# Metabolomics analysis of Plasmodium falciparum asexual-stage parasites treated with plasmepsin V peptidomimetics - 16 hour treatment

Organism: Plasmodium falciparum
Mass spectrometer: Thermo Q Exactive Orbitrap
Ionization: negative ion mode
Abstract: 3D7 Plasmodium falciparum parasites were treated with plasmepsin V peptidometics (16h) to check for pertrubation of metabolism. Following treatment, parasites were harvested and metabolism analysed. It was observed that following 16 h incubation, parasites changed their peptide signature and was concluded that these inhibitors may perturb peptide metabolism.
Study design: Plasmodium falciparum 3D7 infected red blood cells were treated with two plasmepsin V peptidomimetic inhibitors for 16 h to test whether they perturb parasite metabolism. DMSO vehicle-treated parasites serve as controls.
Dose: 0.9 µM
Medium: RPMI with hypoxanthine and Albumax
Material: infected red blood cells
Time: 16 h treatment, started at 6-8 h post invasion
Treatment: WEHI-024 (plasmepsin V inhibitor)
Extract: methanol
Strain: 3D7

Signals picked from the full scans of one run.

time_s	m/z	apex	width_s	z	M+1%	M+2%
67	747.790	9.7e4	7	-	-	-
67	833.745	9.5e4	12	-	-	-
67	504.859	7.2e4	13	-	-	-
67	939.705	5.9e4	14	-	-	-
68	895.371	1.5e5	12	-	-	-
68	284.268	7.9e4	9	-	-	-
68	919.703	7.5e4	8	-	-	-
69	579.276	6.7e4	35	-	-	-
70	100.993	5.9e4	7	-	-	-
71	188.972	9.7e4	5	-	-	-
71	792.246	9.3e4	9	-	-	-
71	228.975	6.9e4	5	-	-	-
71	932.696	6.5e4	8	-	-	-
71	1120.628	5.9e4	6	-	-	-
72	188.911	1.1e5	5	-	-	-
72	379.890	7.7e4	10	-	-	-
72	648.119	7.4e4	7	-	-	-
72	716.789	1.1e5	10	-	-	-
72	683.819	8.9e4	5	-	-	-
73	826.732	1.1e5	51	-	-	-
74	228.908	1.2e5	5	-	-	-
74	580.816	7.2e4	7	-	-	-
75	979.344	1.0e5	9	-	-	-
75	896.037	6.1e4	6	-	-	-
75	274.926	5.8e4	26	-	-	-
76	487.306	1.0e5	5	-	-	-
76	420.878	9.7e4	7	-	-	-
76	100.997	8.1e4	9	-	-	-
76	100.979	7.0e4	4	-	-	-
77	188.968	1.3e5	8	-	-	-
77	966.014	1.0e5	25	-	-	-
77	221.155	8.4e4	4	-	-	-
77	122.983	8.3e4	10	-	-	-
77	992.692	8.3e4	6	-	-	-
77	122.950	7.1e4	10	-	-	-
77	772.747	6.4e4	8	-	-	-
77	906.738	6.0e4	32	-	-	-
78	325.904	1.1e5	16	-	-	-
78	188.906	1.0e5	9	-	-	-
78	294.180	8.8e4	8	-	-	-
